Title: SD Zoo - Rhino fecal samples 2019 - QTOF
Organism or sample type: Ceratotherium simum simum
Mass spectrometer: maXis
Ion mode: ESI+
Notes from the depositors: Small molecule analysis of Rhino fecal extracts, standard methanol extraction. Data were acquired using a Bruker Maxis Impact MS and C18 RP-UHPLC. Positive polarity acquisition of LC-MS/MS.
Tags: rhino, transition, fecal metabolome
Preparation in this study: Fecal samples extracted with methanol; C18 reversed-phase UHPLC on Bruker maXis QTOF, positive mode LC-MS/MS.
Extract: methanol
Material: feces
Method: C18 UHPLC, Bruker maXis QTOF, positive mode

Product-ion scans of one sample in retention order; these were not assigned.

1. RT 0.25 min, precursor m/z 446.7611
<mz_array>112.896 174.897 176.894 196.878 198.987 212.852 214.850 234.835 250.805 292.817 294.842 312.855 314.850 330.772 356.795 372.797 374.898 400.782</mz_array>
<intensity_array>0.018 0.229 0.034 0.135 0.034 1.000 0.179 0.042 0.026 0.019 0.022 0.035 0.022 0.035 0.028 0.022 0.030 0.048</intensity_array>

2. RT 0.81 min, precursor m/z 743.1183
<mz_array>105.071 122.062 122.097 123.098 477.990 540.003 558.018 622.029 623.032 624.034</mz_array>
<intensity_array>0.170 0.015 0.131 0.039 0.028 0.040 0.022 1.000 0.119 0.018</intensity_array>

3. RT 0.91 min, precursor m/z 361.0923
<mz_array>123.045 137.024 161.060 199.077 223.075 235.077 251.069 252.073 253.081 263.067 269.083 270.082 279.065 280.069 281.079 297.076 307.060 325.070</mz_array>
<intensity_array>0.276 0.105 0.167 0.092 0.148 0.075 0.368 0.143 0.076 0.108 0.371 0.096 1.000 0.201 0.239 0.410 0.253 0.259</intensity_array>

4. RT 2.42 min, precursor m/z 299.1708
<mz_array>87.044 110.071 110.096 123.087 126.094 136.077 139.010 154.098 163.039 164.082 171.115 180.100 182.088 182.116 213.135 281.160 297.184 299.172</mz_array>
<intensity_array>0.060 0.047 0.057 0.042 0.048 0.082 0.038 0.089 0.039 0.058 0.071 0.039 0.065 0.040 0.060 0.119 0.047 1.000</intensity_array>

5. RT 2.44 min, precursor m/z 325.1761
<mz_array>82.065 83.051 84.082 101.060 107.061 119.087 123.080 136.076 145.080 146.099 189.104 190.104 207.112 208.116 209.119 225.122 263.072 325.175</mz_array>
<intensity_array>0.020 0.052 0.020 0.070 0.085 0.021 0.018 0.020 0.019 0.024 0.167 0.018 1.000 0.159 0.022 0.097 0.021 0.561</intensity_array>

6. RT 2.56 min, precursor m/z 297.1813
<mz_array>83.052 95.059 97.078 101.060 120.080 123.080 133.077 136.065 163.089 177.102 179.120 195.114 196.115 197.131 198.134 214.084 295.166 297.180</mz_array>
<intensity_array>0.049 0.036 0.216 0.045 0.046 0.056 0.143 0.049 0.036 0.054 0.089 0.590 0.083 0.450 0.071 0.041 0.721 1.000</intensity_array>

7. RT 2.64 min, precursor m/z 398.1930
<mz_array>97.103 110.071 129.102 210.092 299.139 307.160 316.165 317.155 318.184 319.170 334.176 335.177 337.176 352.186 353.187 354.196 380.181 398.192</mz_array>
<intensity_array>0.041 0.100 0.036 0.038 0.041 0.054 0.158 0.079 0.042 0.061 0.402 0.055 0.058 1.000 0.210 0.054 0.047 0.598</intensity_array>

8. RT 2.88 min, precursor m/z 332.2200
<mz_array>84.083 123.044 135.097 145.091 147.079 172.113 175.075 186.128 210.149 211.086 214.160 232.169 235.111 249.098 277.091 302.174 330.226 332.224</mz_array>
<intensity_array>0.065 0.152 0.059 0.131 0.085 0.148 0.090 0.154 0.066 0.060 0.303 0.258 0.070 0.061 0.098 0.066 0.071 1.000</intensity_array>

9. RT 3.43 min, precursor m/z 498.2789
<mz_array>110.072 136.076 152.056 156.076 158.059 163.151 211.144 267.158 291.081 299.109 315.136 452.270 453.268 480.273 482.287 495.217 496.261 498.283</mz_array>
<intensity_array>0.372 0.079 0.079 0.367 0.086 0.081 0.084 0.109 0.079 0.125 0.084 0.224 0.085 0.415 0.082 0.079 0.109 1.000</intensity_array>

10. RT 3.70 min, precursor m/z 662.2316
<mz_array>225.091 249.092 253.087 267.102 268.106 277.087 285.113 295.097 296.101 297.103 313.108 314.111</mz_array>
<intensity_array>0.017 0.032 0.028 0.209 0.042 0.019 0.028 1.000 0.196 0.024 0.109 0.024</intensity_array>

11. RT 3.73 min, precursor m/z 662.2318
<mz_array>225.091 249.092 253.087 267.102 268.106 277.086 285.113 295.097 296.101 297.104 313.108 314.110</mz_array>
<intensity_array>0.015 0.030 0.029 0.212 0.044 0.019 0.030 1.000 0.199 0.023 0.112 0.021</intensity_array>

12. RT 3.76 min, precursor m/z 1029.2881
<mz_array>209.086 343.084 353.105 366.155 369.066 370.069 375.077 387.019 387.076 388.079 389.076 405.096 681.159 699.175 700.177 701.181 702.187 703.177</mz_array>
<intensity_array>0.018 0.033 0.016 0.021 0.273 0.041 0.019 0.016 0.904 0.162 0.029 0.027 0.015 1.000 0.375 0.113 0.030 0.025</intensity_array>

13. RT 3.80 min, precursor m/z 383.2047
<mz_array>99.047 107.049 144.077 177.055 179.105 189.058 195.118 207.067 223.091 233.087 237.109 257.129 287.118 365.195 366.235 381.186 381.239 383.204</mz_array>
<intensity_array>0.057 0.068 0.070 0.079 0.054 0.050 0.055 0.046 0.050 0.066 0.060 0.052 0.060 0.059 0.060 0.110 0.088 1.000</intensity_array>

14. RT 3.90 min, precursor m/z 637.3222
<mz_array>287.142 288.144 303.136 305.150 311.080 321.141 325.191 329.158 333.062 343.165 344.173 345.177 346.180 469.257 470.262 512.242 513.241 637.325</mz_array>
<intensity_array>0.131 0.035 0.073 0.167 0.053 0.040 0.030 0.032 0.074 0.341 1.000 0.227 0.031 0.190 0.055 0.126 0.049 0.353</intensity_array>

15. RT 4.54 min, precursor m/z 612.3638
<mz_array>83.086 180.100 281.094 308.180 309.166 323.146 327.140 351.221 469.199 486.275 487.197 487.281 488.285 489.291 592.355 609.345 610.298 612.363</mz_array>
<intensity_array>0.033 0.103 0.029 0.026 0.036 0.027 0.030 0.047 0.027 0.030 0.025 1.000 0.299 0.026 0.026 0.028 0.027 0.830</intensity_array>

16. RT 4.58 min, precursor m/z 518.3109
<mz_array>123.042 135.081 144.074 157.101 205.119 208.113 208.137 245.177 255.120 261.108 277.139 308.163 400.251 418.284 498.286 502.312 515.289 518.311</mz_array>
<intensity_array>0.067 0.065 0.063 0.068 0.059 0.060 0.059 0.063 0.106 0.075 0.063 0.086 0.110 0.057 0.085 0.063 0.079 1.000</intensity_array>

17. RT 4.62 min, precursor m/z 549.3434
<mz_array>109.103 133.065 137.061 146.062 151.077 196.097 227.152 285.160 293.147 299.176 300.183 301.188 302.194 424.263 425.268 426.272 547.333 549.343</mz_array>
<intensity_array>0.014 0.016 0.020 0.015 0.015 0.014 0.028 0.015 0.015 0.442 1.000 0.159 0.024 0.109 0.193 0.071 0.028 0.283</intensity_array>

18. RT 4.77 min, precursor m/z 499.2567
<mz_array>123.042 181.083 231.092 251.096 257.107 267.122 269.107 270.110 287.117 288.122 289.125 305.128 306.130 307.129 323.138 386.270 404.283 499.259</mz_array>
<intensity_array>0.024 0.028 0.048 0.071 0.030 0.051 0.379 0.066 0.608 0.120 0.019 1.000 0.143 0.023 0.086 0.041 0.023 0.098</intensity_array>

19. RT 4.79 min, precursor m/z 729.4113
<mz_array>128.070 161.061 181.083 269.103 270.113 271.173 287.118 305.129 306.133 323.140 351.215 365.195 381.260 385.190 499.258 500.259 501.263 502.253</mz_array>
<intensity_array>0.032 0.034 0.039 0.069 0.034 0.039 0.205 0.501 0.077 0.078 0.053 0.037 0.050 0.057 1.000 0.179 0.053 0.034</intensity_array>

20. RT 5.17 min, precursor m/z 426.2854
<mz_array>93.069 95.088 123.078 131.087 145.101 159.120 166.126 219.172 256.191 310.205 312.176 328.213 329.216 406.265 408.275 409.277 410.292 426.284</mz_array>
<intensity_array>0.053 0.057 0.037 0.038 0.048 0.047 0.038 0.040 0.040 0.046 0.048 0.137 0.039 0.045 1.000 0.317 0.039 0.574</intensity_array>

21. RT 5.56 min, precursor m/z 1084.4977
<mz_array>245.130 261.127 360.198 392.165 392.197 393.205 408.163 507.236 546.272 578.265 652.300 677.342 693.309 824.389 937.452 1020.488 1021.507 1084.495</mz_array>
<intensity_array>0.174 0.133 0.102 0.157 0.099 0.116 0.144 0.228 0.135 0.115 0.129 0.152 0.187 0.159 0.162 0.191 0.238 1.000</intensity_array>

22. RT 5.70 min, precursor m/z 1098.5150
<mz_array>261.128 392.197 408.162 447.211 521.250 550.283 578.278 579.282 691.359 692.366 707.340 838.397 839.403 951.478 952.483 1034.513 1035.519 1098.514</mz_array>
<intensity_array>0.145 0.246 0.165 0.112 0.085 0.143 0.262 0.093 0.199 0.087 0.121 0.260 0.083 0.161 0.101 0.353 0.201 1.000</intensity_array>

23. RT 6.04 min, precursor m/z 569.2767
<mz_array>107.087 121.104 123.042 123.083 137.061 179.071 181.084 209.085 237.109 239.123 279.161 383.191 395.180 510.258 541.283 567.273 567.333 569.277</mz_array>
<intensity_array>0.080 0.087 0.181 0.171 0.100 0.110 0.138 0.104 0.074 0.086 0.076 0.139 0.136 0.106 0.092 0.127 0.164 1.000</intensity_array>

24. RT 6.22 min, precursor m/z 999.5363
<mz_array>107.088 179.066 195.100 279.158 323.153 476.249 508.253 508.750 509.256 865.459 879.471 935.538 936.540 937.545 938.551 984.524 997.515 999.534</mz_array>
<intensity_array>0.009 0.009 0.009 0.010 0.009 0.018 0.022 0.012 0.014 0.018 0.012 0.701 0.369 0.102 0.033 0.012 0.013 1.000</intensity_array>

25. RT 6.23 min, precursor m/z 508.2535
<mz_array>123.044 135.119 364.199 388.725 419.712 420.737 433.725 434.225 448.225 448.719 462.253 462.756 467.246 476.255 476.755 477.256 477.759 508.255</mz_array>
<intensity_array>0.042 0.074 0.058 0.076 0.043 0.078 0.064 0.089 0.117 0.069 0.100 0.066 0.062 1.000 0.787 0.215 0.097 0.057</intensity_array>

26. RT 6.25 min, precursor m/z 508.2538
<mz_array>91.057 123.043 145.104 149.134 163.115 269.135 323.260 364.198 389.218 405.705 406.216 434.226 448.224 448.725 462.257 476.253 476.755 477.263</mz_array>
<intensity_array>0.050 0.084 0.046 0.067 0.047 0.046 0.056 0.063 0.085 0.062 0.056 0.054 0.092 0.055 0.131 1.000 0.577 0.208</intensity_array>

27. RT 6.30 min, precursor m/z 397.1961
<mz_array>95.085 109.102 121.102 123.041 123.081 123.118 133.101 137.099 147.116 157.103 161.133 187.114 189.164 201.165 207.097 255.125 395.222 397.200</mz_array>
<intensity_array>0.049 0.051 0.046 0.107 0.054 0.042 0.084 0.056 0.062 0.077 0.082 0.043 0.087 0.043 0.048 0.043 0.042 1.000</intensity_array>

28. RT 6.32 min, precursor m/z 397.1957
<mz_array>95.086 97.066 119.090 121.102 123.041 123.083 123.118 135.083 139.074 157.103 161.135 175.149 177.127 189.165 207.136 209.079 237.113 397.199</mz_array>
<intensity_array>0.076 0.066 0.075 0.146 0.086 0.100 0.067 0.062 0.060 0.055 0.064 0.087 0.085 0.058 0.064 0.108 0.091 1.000</intensity_array>

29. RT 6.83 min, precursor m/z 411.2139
<mz_array>95.086 113.059 121.066 121.103 123.040 123.082 128.071 137.094 139.077 141.092 145.102 149.097 159.116 209.079 223.095 277.140 409.191 411.214</mz_array>
<intensity_array>0.086 0.073 0.123 0.101 0.152 0.071 0.078 0.075 0.114 0.094 0.078 0.118 0.094 0.111 0.086 0.072 0.112 1.000</intensity_array>

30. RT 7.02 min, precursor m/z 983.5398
<mz_array>123.045 137.059 197.076 225.075 237.107 239.125 277.140 353.208 369.191 441.219 459.176 482.245 551.268 552.160 565.244 567.257 955.544 983.539</mz_array>
<intensity_array>0.015 0.018 0.016 0.014 0.013 0.017 0.013 0.013 0.011 0.014 0.011 0.011 0.015 0.012 0.023 0.011 0.011 1.000</intensity_array>

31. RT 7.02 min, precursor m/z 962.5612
<mz_array>211.143 245.131 344.200 358.214 359.216 471.295 505.285 602.337 603.342 604.356 618.372 715.425 716.431 717.431 814.492 815.492 848.473 962.562</mz_array>
<intensity_array>0.433 0.217 0.308 1.000 0.290 0.599 0.241 0.532 0.235 0.287 0.218 0.544 0.255 0.258 0.652 0.235 0.269 0.559</intensity_array>

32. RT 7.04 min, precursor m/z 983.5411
<mz_array>123.043 123.081 175.029 181.083 197.080 211.092 223.094 235.128 237.110 267.119 345.237 383.204 483.247 485.236 540.303 565.244 566.229 983.539</mz_array>
<intensity_array>0.030 0.032 0.030 0.042 0.040 0.028 0.035 0.032 0.038 0.033 0.028 0.034 0.030 0.027 0.043 0.042 0.038 1.000</intensity_array>

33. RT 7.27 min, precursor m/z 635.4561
<mz_array>123.042 137.058 197.079 209.078 321.239 335.180 335.214 337.126 337.160 337.204 338.211 339.139 341.156 355.216 356.218 373.227 374.229 635.454</mz_array>
<intensity_array>0.191 0.124 0.104 0.220 0.370 0.115 0.114 0.134 0.240 0.441 0.123 0.220 0.306 1.000 0.246 0.914 0.196 0.531</intensity_array>

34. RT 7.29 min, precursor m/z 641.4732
<mz_array>137.058 181.085 195.097 197.078 209.080 223.093 321.242 341.156 343.172 343.222 344.227 345.153 355.220 552.234 621.234 639.243 639.417 639.457</mz_array>
<intensity_array>0.066 0.053 0.046 0.058 0.107 0.062 0.091 0.261 0.061 1.000 0.156 0.055 0.047 0.065 0.057 0.117 0.064 0.077</intensity_array>

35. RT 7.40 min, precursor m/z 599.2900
<mz_array>123.040 165.052 181.084 183.062 197.078 209.078 211.091 237.110 295.115 311.148 523.273 555.299 556.298 557.306 571.205 573.196 597.419 599.288</mz_array>
<intensity_array>0.204 0.121 0.256 0.127 0.133 0.159 0.104 0.185 0.185 0.129 0.123 1.000 0.440 0.104 0.178 0.168 0.173 0.481</intensity_array>

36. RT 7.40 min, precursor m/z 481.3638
<mz_array>95.087 121.100 123.044 123.083 135.117 137.058 143.089 159.118 163.074 177.088 181.086 195.101 235.131 237.111 295.150 321.244 479.306 481.364</mz_array>
<intensity_array>0.064 0.096 0.076 0.097 0.081 0.067 0.055 0.063 0.058 0.057 0.066 0.067 0.113 0.116 0.054 0.054 0.069 1.000</intensity_array>

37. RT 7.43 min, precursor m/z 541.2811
<mz_array>123.043 123.116 137.058 181.083 193.085 237.112 251.129 283.115 283.259 295.151 340.320 341.324 453.226 512.234 526.255 538.254 539.259 541.280</mz_array>
<intensity_array>0.098 0.034 0.065 0.069 0.052 0.071 0.048 0.048 0.039 0.041 0.051 0.039 0.052 0.038 0.035 0.103 0.090 1.000</intensity_array>

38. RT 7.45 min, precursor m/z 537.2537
<mz_array>123.043 181.085 193.081 197.075 237.107 251.124 279.164 353.197 408.237 436.233 464.221 465.222 477.225 509.257 519.240 535.250 535.370 537.250</mz_array>
<intensity_array>0.052 0.035 0.039 0.028 0.034 0.031 0.029 0.028 0.063 0.034 0.240 0.118 0.030 0.081 0.051 0.035 0.197 1.000</intensity_array>

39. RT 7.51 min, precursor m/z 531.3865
<mz_array>95.047 123.042 137.058 151.075 179.067 181.084 183.057 193.084 195.099 197.077 211.093 223.094 251.126 253.104 255.118 271.114 327.142 531.387</mz_array>
<intensity_array>0.025 0.107 0.052 0.026 0.026 0.051 0.023 0.030 0.032 0.056 0.035 0.027 0.037 0.037 0.066 0.025 0.023 1.000</intensity_array>

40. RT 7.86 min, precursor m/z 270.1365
<mz_array>188.086 189.092 190.101 195.091 196.100 197.105 202.100 203.106 204.116 210.115 211.123 216.097 218.094 218.129 230.095 231.120 240.126 252.126</mz_array>
<intensity_array>0.164 0.135 0.112 0.261 0.325 0.108 0.167 0.344 0.244 0.231 0.098 0.154 0.161 0.161 0.239 0.268 1.000 0.175</intensity_array>

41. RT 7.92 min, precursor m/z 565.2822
<mz_array>84.082 123.042 137.059 181.084 207.098 209.079 237.110 251.127 253.135 495.277 523.269 524.263 539.266 540.266 549.252 563.255 563.376 565.279</mz_array>
<intensity_array>0.083 0.279 0.131 0.110 0.092 0.134 0.120 0.092 0.085 0.105 0.239 0.139 0.108 0.093 0.111 0.095 0.138 1.000</intensity_array>

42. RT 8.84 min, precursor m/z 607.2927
<mz_array>123.044 137.058 181.083 193.084 195.098 197.077 211.096 237.110 251.127 255.125 293.135 295.152 311.141 329.157 547.268 548.281 604.453 607.290</mz_array>
<intensity_array>0.203 0.122 0.108 0.069 0.098 0.104 0.066 0.066 0.083 0.122 0.060 0.069 0.064 0.083 0.344 0.066 0.080 1.000</intensity_array>

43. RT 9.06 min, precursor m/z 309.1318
<mz_array>88.076 97.067 97.102 109.103 111.080 114.092 121.103 123.041 123.079 149.134 163.077 181.084 193.082 218.872 249.111 251.088 251.123 307.150</mz_array>
<intensity_array>0.492 0.480 0.725 0.626 0.543 0.587 0.543 0.500 0.646 0.559 0.457 0.523 0.815 0.473 0.488 0.465 0.713 1.000</intensity_array>

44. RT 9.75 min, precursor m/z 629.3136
<mz_array>123.042 137.057 179.104 181.084 183.063 195.098 197.077 209.081 237.108 255.122 267.120 295.151 311.145 313.163 323.147 325.159 329.159 341.156</mz_array>
<intensity_array>1.000 0.503 0.288 0.593 0.240 0.502 0.469 0.360 0.602 0.450 0.317 0.384 0.278 0.300 0.279 0.227 0.617 0.252</intensity_array>

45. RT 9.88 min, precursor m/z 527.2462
<mz_array>121.064 123.041 137.057 139.073 179.068 181.086 193.084 195.099 197.078 207.099 209.080 223.095 237.110 267.121 283.116 295.151 525.270 525.303</mz_array>
<intensity_array>0.313 1.000 0.494 0.262 0.263 0.538 0.387 0.317 0.463 0.269 0.372 0.369 0.301 0.536 0.286 0.302 0.350 0.315</intensity_array>

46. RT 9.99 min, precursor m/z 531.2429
<mz_array>121.064 123.042 137.059 179.105 181.084 193.085 195.100 197.080 209.078 211.096 255.120 267.122 269.137 271.113 329.156 343.179 529.268 529.460</mz_array>
<intensity_array>0.273 1.000 0.438 0.214 0.344 0.281 0.361 0.612 0.490 0.265 0.509 0.288 0.226 0.232 0.285 0.220 0.206 0.742</intensity_array>

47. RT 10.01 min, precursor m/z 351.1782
<mz_array>123.041 163.073 179.068 181.082 193.086 209.079 223.093 233.118 235.095 237.108 291.155 293.136 294.139 295.152 349.162 349.197 349.268 351.177</mz_array>
<intensity_array>0.272 0.127 0.187 0.164 0.171 0.173 0.121 0.123 0.344 0.237 0.316 1.000 0.178 0.160 0.327 0.562 0.130 0.660</intensity_array>

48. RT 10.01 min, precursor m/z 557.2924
<mz_array>123.043 137.057 179.067 181.084 183.063 195.099 197.078 209.079 223.093 235.132 237.110 253.141 255.122 295.154 311.147 555.274 555.309 557.285</mz_array>
<intensity_array>1.000 0.238 0.246 0.592 0.176 0.392 0.344 0.491 0.323 0.237 0.455 0.181 0.342 0.323 0.196 0.216 0.216 0.216</intensity_array>

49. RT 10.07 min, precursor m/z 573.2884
<mz_array>123.043 137.058 179.068 181.083 183.062 195.099 197.077 209.081 211.095 237.110 253.142 255.119 267.119 269.135 295.153 311.149 329.156 573.289</mz_array>
<intensity_array>1.000 0.558 0.280 0.534 0.424 0.408 0.416 0.281 0.301 0.646 0.371 0.414 0.277 0.271 0.391 0.384 0.575 0.382</intensity_array>

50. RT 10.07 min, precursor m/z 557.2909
<mz_array>123.042 137.058 179.068 181.083 183.063 195.101 197.079 209.080 235.129 237.111 251.128 255.119 267.119 295.151 311.149 313.160 329.154 555.279</mz_array>
<intensity_array>1.000 0.239 0.210 0.664 0.224 0.380 0.431 0.386 0.219 0.587 0.194 0.311 0.194 0.384 0.235 0.219 0.216 0.197</intensity_array>

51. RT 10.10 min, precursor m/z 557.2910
<mz_array>123.042 137.058 165.053 179.069 181.085 193.085 195.098 197.080 209.080 223.096 237.112 251.126 255.120 267.120 295.152 311.145 555.303 557.292</mz_array>
<intensity_array>1.000 0.562 0.227 0.327 0.627 0.389 0.425 0.595 0.281 0.324 0.507 0.402 0.359 0.229 0.340 0.258 0.280 0.259</intensity_array>

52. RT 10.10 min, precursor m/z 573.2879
<mz_array>123.042 137.057 181.084 183.061 195.099 197.078 209.077 211.095 223.095 237.110 239.128 251.123 255.120 295.152 313.162 329.157 571.475 573.293</mz_array>
<intensity_array>1.000 0.559 0.617 0.255 0.503 0.687 0.251 0.268 0.392 0.541 0.267 0.321 0.624 0.437 0.275 0.478 0.307 0.297</intensity_array>

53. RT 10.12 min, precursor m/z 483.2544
<mz_array>121.064 123.043 163.073 177.091 179.069 181.083 193.083 195.099 197.078 209.079 223.093 235.129 237.111 251.125 295.151 481.247 481.271 483.260</mz_array>
<intensity_array>0.447 0.898 0.271 0.279 0.237 1.000 0.410 0.440 0.245 0.585 0.601 0.391 0.731 0.241 0.423 0.262 0.301 0.299</intensity_array>

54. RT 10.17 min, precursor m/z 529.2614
<mz_array>123.041 137.056 165.052 181.083 183.065 193.083 195.099 197.079 209.078 211.095 223.094 237.109 239.125 253.106 255.119 267.122 295.154 329.157</mz_array>
<intensity_array>1.000 0.562 0.229 0.560 0.333 0.482 0.291 0.463 0.608 0.353 0.270 0.239 0.222 0.217 0.434 0.302 0.223 0.229</intensity_array>

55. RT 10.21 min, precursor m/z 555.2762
<mz_array>121.062 123.042 137.058 181.085 193.084 195.100 197.079 209.079 223.095 235.131 237.109 251.126 255.122 279.120 295.150 311.146 553.291 555.276</mz_array>
<intensity_array>0.253 1.000 0.633 0.727 0.343 0.507 0.379 0.300 0.232 0.254 0.782 0.360 0.312 0.258 0.283 0.262 0.310 0.348</intensity_array>

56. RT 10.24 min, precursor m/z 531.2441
<mz_array>123.042 137.057 165.051 179.069 181.085 183.061 193.083 195.099 197.078 209.079 211.093 223.094 237.110 255.119 267.120 529.258 529.407 529.453</mz_array>
<intensity_array>1.000 0.388 0.201 0.265 0.480 0.258 0.298 0.321 0.507 0.329 0.279 0.232 0.247 0.557 0.333 0.219 0.295 0.283</intensity_array>

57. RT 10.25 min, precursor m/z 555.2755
<mz_array>123.042 137.058 177.089 179.069 181.084 193.084 195.099 197.080 209.081 223.094 237.109 251.124 255.122 295.117 295.154 311.147 351.180 555.284</mz_array>
<intensity_array>1.000 0.446 0.320 0.282 0.711 0.361 0.483 0.498 0.278 0.274 0.448 0.348 0.382 0.263 0.424 0.282 0.275 0.294</intensity_array>

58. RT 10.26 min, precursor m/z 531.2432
<mz_array>123.043 123.081 137.057 179.069 181.084 193.085 195.100 197.078 209.079 211.093 237.110 253.101 255.118 271.116 329.159 529.264 529.420 529.460</mz_array>
<intensity_array>1.000 0.187 0.413 0.178 0.443 0.206 0.234 0.433 0.265 0.235 0.265 0.216 0.501 0.204 0.282 0.216 0.372 0.271</intensity_array>

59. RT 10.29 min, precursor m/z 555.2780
<mz_array>123.042 137.058 177.089 179.069 181.084 193.082 195.099 197.080 209.079 223.095 237.110 251.123 255.120 295.150 307.154 311.148 313.163 553.260</mz_array>
<intensity_array>1.000 0.551 0.288 0.310 0.612 0.316 0.367 0.462 0.336 0.527 0.544 0.312 0.389 0.301 0.364 0.274 0.290 0.323</intensity_array>

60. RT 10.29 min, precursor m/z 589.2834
<mz_array>123.042 137.057 139.074 181.084 183.064 193.083 195.099 197.078 209.079 237.110 253.144 255.121 267.120 271.114 311.145 329.155 587.310 587.466</mz_array>
<intensity_array>1.000 0.546 0.226 0.699 0.216 0.407 0.420 0.486 0.327 0.301 0.229 0.538 0.244 0.219 0.283 0.714 0.272 0.254</intensity_array>
